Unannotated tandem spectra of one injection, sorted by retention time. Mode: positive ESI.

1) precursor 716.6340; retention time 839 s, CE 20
m/z (Th): 57.0346,59.0501,89.0602,101.0602,103.0755,115.0758,117.0912,133.0858,175.1333,177.1124,233.1746,441.3846,442.3888,443.3904,469.4175,470.4202,471.4213,496.4451,497.4478,498.4499,499.4536,575.5036
abundance: 179,756,130,999,95,141,432,182,283,127,122,331,333,141,229,348,132,158,449,620,546,119

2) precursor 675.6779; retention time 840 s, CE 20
m/z (Th): 50.9973,57.0344,59.0501,60.0535,87.0447,89.0604,99.0812,101.0967,108.0862,115.0757,115.0870,117.0913,118.0950,166.1272,175.1333,176.1360,233.1752,291.2160,352.2505,379.3321,393.3465,397.3430
abundance: 42,116,999,70,76,51,55,70,80,170,224,720,84,52,463,61,245,70,43,342,71,98

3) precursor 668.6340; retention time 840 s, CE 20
m/z (Th): 55.8962,57.0345,59.0500,87.0450,101.0967,115.0759,117.0912,133.0860,175.1333,199.1333,215.1282,233.1754,234.1775,283.2657,311.2899,433.3305,464.3760,510.3560
abundance: 93,198,999,171,119,298,538,158,298,461,216,301,137,110,109,113,111,115

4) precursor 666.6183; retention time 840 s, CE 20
m/z (Th): 57.0345,59.0501,60.0535,87.0446,101.0970,115.0756,117.0914,133.0861,147.8361,175.1327,176.1361,227.2021,233.1742,291.2166,311.2932,497.2726,498.2781,552.3296,553.3366,554.3368,609.3902,610.4017
abundance: 115,999,42,52,53,151,627,50,41,253,60,40,186,53,71,135,111,58,221,421,110,417

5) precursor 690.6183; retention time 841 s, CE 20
m/z (Th): 57.0345,59.0501,73.0293,87.0447,99.0815,101.0966,115.0757,117.0913,129.1023,130.1061,133.0858,157.1230,171.1382,175.1328,233.1751,291.2153,375.3375,376.3398,393.3481,394.3512,411.3582,412.3619
abundance: 159,999,115,206,107,105,190,597,552,99,113,93,205,403,256,88,83,93,526,710,283,359

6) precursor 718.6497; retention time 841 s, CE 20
m/z (Th): 59.0501,115.0757,117.0913,175.1329,233.1746,439.3786,440.3819,461.3602,462.3637,468.4131,489.3920,490.3957,495.4412,496.4442,517.4233,518.4265,524.4703,546.4567
abundance: 421,84,220,155,98,136,210,283,498,166,173,349,169,460,382,999,71,129

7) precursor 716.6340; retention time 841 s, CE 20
m/z (Th): 57.0344,59.0501,71.0858,71.0902,71.0936,89.0605,101.0602,117.0914,133.0860,175.1334,177.1123,190.1196,233.1752,441.3842,442.3875,443.3891,469.4178,470.4183,471.4243,497.4476,498.4507,499.4530
abundance: 108,670,130,998,151,172,999,458,243,212,132,112,171,343,316,151,225,263,146,476,708,447

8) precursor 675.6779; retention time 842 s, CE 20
m/z (Th): 53.0300,57.0347,59.0501,87.0449,99.0810,108.0861,109.1012,115.0759,115.0874,117.0914,118.0945,122.9168,133.0860,166.1276,175.1331,176.1371,233.1744,291.2186,379.3323,393.3483,397.3426
abundance: 44,104,999,59,77,108,47,198,280,766,100,42,68,55,386,57,222,69,395,117,137

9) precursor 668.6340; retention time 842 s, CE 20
m/z (Th): 59.0501,87.0454,101.0972,108.0862,115.0762,117.0914,159.1373,171.9415,175.1332,186.0236,199.1339,215.1282,231.7956,233.1753,283.2661,384.8517,395.3138,652.0175
abundance: 999,177,152,149,200,735,139,130,294,134,581,255,143,345,184,134,151,148

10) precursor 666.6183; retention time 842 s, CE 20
m/z (Th): 57.0345,59.0501,87.0444,101.0967,115.0757,117.0914,118.0944,133.0860,175.1331,176.1377,177.1125,233.1750,234.1782,311.2939,466.3876,497.2723,498.2754,552.3336,553.3335,554.3391,609.3987,610.3995
abundance: 122,999,56,102,160,745,114,86,379,60,68,173,87,71,61,193,177,57,291,428,96,477

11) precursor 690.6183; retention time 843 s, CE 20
m/z (Th): 57.0345,59.0501,87.0449,99.0809,101.0969,108.0863,115.0759,117.0914,129.1024,130.1067,133.0864,171.1384,175.1329,177.1124,233.1756,291.2187,376.3431,393.3482,394.3502,411.3586,412.3619,690.6176
abundance: 216,999,165,68,107,104,248,442,498,91,140,159,310,78,243,71,125,518,798,288,340,93

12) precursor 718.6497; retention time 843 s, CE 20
m/z (Th): 57.0344,59.0501,115.0757,117.0914,175.1331,233.1749,439.3779,440.3813,461.3598,462.3636,467.4100,468.4138,489.3918,490.3948,495.4409,496.4446,517.4230,518.4265,524.4752,545.4505,546.4566
abundance: 103,452,116,265,211,110,177,234,346,653,84,213,233,356,192,444,376,999,103,81,213

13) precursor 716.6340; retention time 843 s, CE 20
m/z (Th): 57.0345,59.0501,87.0448,89.0604,101.0603,115.0759,117.0913,133.0862,175.1335,233.1751,440.3799,441.3845,442.3868,443.3906,469.4156,470.4182,471.4210,496.4426,497.4492,498.4509,499.4530,527.4821
abundance: 98,766,131,176,999,99,492,187,226,133,147,350,296,235,219,243,166,125,420,506,409,94

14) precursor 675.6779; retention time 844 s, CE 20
m/z (Th): 57.0345,59.0501,84.8716,87.0444,89.0606,99.0810,101.0967,115.0756,115.0872,117.0913,118.0944,133.0860,157.1223,166.1279,175.1331,176.1361,233.1746,234.1780,379.3314,393.3479,397.3422,407.2981
abundance: 134,999,45,144,55,92,75,170,243,666,135,62,50,53,399,51,218,54,302,71,170,46

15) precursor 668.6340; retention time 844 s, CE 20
m/z (Th): 57.0344,57.0711,59.0500,87.0446,89.9115,108.0860,115.0759,117.0913,125.0815,175.1329,199.1329,215.1280,233.1751,283.2616,429.9420,483.4668,506.7151
abundance: 131,140,999,258,149,206,136,762,132,351,591,286,289,134,148,137,147

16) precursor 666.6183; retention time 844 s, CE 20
m/z (Th): 57.0345,59.0501,60.0534,87.0449,97.0648,99.0808,115.0759,117.0914,118.0945,175.1327,177.1107,233.1755,234.1783,291.2192,311.2947,466.3932,497.2717,498.2751,553.3357,554.3383,609.3975,610.4010
abundance: 85,999,55,66,47,50,126,552,91,385,49,205,49,63,77,51,171,150,268,481,93,463

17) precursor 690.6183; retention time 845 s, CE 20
m/z (Th): 57.0345,59.0500,73.0658,87.0450,101.0965,108.0859,115.0756,117.0914,129.1025,133.0865,157.1231,168.1076,171.1380,175.1327,233.1749,291.2194,393.3477,394.3507,411.3603,412.3623,685.3648,690.6151
abundance: 204,999,70,74,172,105,252,696,579,91,91,97,228,342,235,90,615,651,314,472,75,102

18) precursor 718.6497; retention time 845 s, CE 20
m/z (Th): 57.0344,59.0501,108.0859,115.0758,117.0914,175.1329,233.1750,439.3792,440.3815,461.3608,462.3634,467.4114,468.4133,489.3923,490.3956,495.4411,496.4435,517.4230,518.4265,524.4754,546.4571
abundance: 152,569,99,130,351,230,161,172,318,379,680,88,183,196,429,156,429,393,999,149,339

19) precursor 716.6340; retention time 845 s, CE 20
m/z (Th): 59.0501,87.0448,89.0603,101.0603,115.0761,117.0914,133.0860,175.1333,177.1121,233.1747,440.3821,441.3872,442.3869,443.3926,469.4168,470.4156,471.4222,497.4479,498.4517,499.4540,526.4824,527.4886
abundance: 649,113,110,999,115,475,142,210,129,160,104,244,285,119,108,168,113,243,300,309,96,102

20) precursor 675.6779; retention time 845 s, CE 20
m/z (Th): 57.0345,59.0501,71.0881,71.0926,71.0949,87.0449,101.0965,115.0759,115.0870,117.0913,118.0948,133.0855,157.1233,166.1277,175.1328,176.1355,233.1741,262.1956,361.3232,379.3325,393.3493,397.3439
abundance: 152,999,438,256,116,128,85,177,178,711,131,53,54,66,402,78,249,51,65,292,64,117

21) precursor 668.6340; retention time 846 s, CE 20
m/z (Th): 57.0345,59.0501,87.0448,89.0605,108.0863,115.0754,117.0914,118.0947,133.0869,175.1327,199.1334,215.1277,233.1749,248.9694,260.0335,283.2635,348.1030,668.6264
abundance: 181,999,230,173,226,338,810,124,136,409,504,348,268,178,160,195,168,298

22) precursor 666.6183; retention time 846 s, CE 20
m/z (Th): 57.0345,59.0500,60.0534,87.0448,89.0603,99.0808,115.0755,117.0913,118.0944,153.1021,175.1332,177.1115,233.1743,291.2174,407.2993,497.2717,498.2769,552.3317,553.3378,554.3395,609.4000,610.4000
abundance: 90,999,55,68,56,50,131,659,97,57,240,51,145,47,58,150,90,55,264,391,138,355

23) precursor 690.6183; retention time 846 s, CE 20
m/z (Th): 57.0345,59.0501,87.0445,89.0604,101.0966,115.0757,117.0914,129.1026,130.1059,133.0859,171.1379,175.1328,233.1545,233.1754,283.9905,291.2164,376.3382,393.3471,394.3507,411.3579,412.3611,571.1882
abundance: 168,999,95,86,104,178,427,424,94,154,190,300,67,224,66,68,71,584,572,154,258,68

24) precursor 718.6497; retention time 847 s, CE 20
m/z (Th): 57.0345,59.0501,87.0448,115.0756,117.0914,175.1332,233.1747,439.3782,440.3821,461.3597,462.3635,467.4081,468.4135,489.3916,490.3962,495.4410,496.4450,517.4222,518.4263,524.4736,545.4564,546.4562
abundance: 188,895,119,203,478,240,235,170,336,400,744,131,190,274,465,169,437,394,999,186,106,419

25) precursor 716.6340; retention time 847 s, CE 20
m/z (Th): 57.0345,59.0501,89.0605,101.0602,115.0755,117.0914,133.0863,175.1327,233.1744,440.3849,441.3851,442.3904,443.3898,468.4112,469.4180,470.4211,471.4210,496.4469,497.4489,498.4495,499.4525,575.5018
abundance: 90,753,106,999,143,366,216,230,203,89,172,248,176,112,124,125,154,128,208,230,169,88

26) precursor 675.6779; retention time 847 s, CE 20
m/z (Th): 57.0345,59.0500,60.0535,87.0448,89.0603,99.0810,101.0970,108.0866,115.0758,115.0869,117.0913,118.0946,159.1380,175.1329,176.1361,215.1651,233.1749,234.1775,379.3321,393.3459,397.3412,536.3226
abundance: 129,999,51,86,60,77,85,65,195,209,734,79,59,399,70,47,266,64,340,75,115,47

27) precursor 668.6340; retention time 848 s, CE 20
m/z (Th): 57.0345,59.0501,61.0151,71.0907,71.0936,87.0446,89.0604,115.0759,117.0911,168.2031,175.1330,191.1281,199.1338,215.1284,233.1749,283.2616,291.2170,331.2123,369.2993,384.4364,642.4451
abundance: 98,574,57,999,182,108,88,115,301,73,219,57,337,77,190,72,73,70,72,68,76

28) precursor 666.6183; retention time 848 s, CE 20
m/z (Th): 57.0345,59.0501,87.0447,89.0603,99.0811,101.0969,115.0758,117.0914,118.0947,133.0859,175.1331,176.1368,233.1754,234.1813,496.2711,497.2703,498.2760,553.3353,554.3386,609.4030,610.3993,634.8625
abundance: 111,999,78,62,88,62,129,723,79,52,289,47,179,46,49,156,184,293,413,106,380,47

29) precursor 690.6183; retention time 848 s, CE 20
m/z (Th): 57.0344,59.0501,73.0292,87.0446,99.0813,101.0967,108.0860,115.0758,117.0913,129.1024,130.1057,133.0865,157.1219,166.1281,168.1072,171.1381,175.1328,233.1752,393.3478,394.3507,411.3589,412.3625
abundance: 150,999,98,151,82,79,117,144,642,495,77,135,85,87,75,184,332,198,614,581,221,268

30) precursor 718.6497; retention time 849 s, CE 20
m/z (Th): 57.0345,59.0500,87.0446,99.0808,115.0758,117.0913,175.1329,233.1746,439.3790,440.3811,461.3601,462.3636,468.4140,489.3907,490.3958,495.4419,496.4440,517.4224,518.4262,524.4758,545.4500,546.4564
abundance: 194,920,120,124,248,518,303,239,204,237,407,646,231,204,420,178,459,351,999,163,133,385

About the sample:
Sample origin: Homo sapiens
MS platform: Thermo Q Exactive Plus Orbitrap
Clinical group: obese
Material: adipose tissue
Sample: depot location: Visceral
Data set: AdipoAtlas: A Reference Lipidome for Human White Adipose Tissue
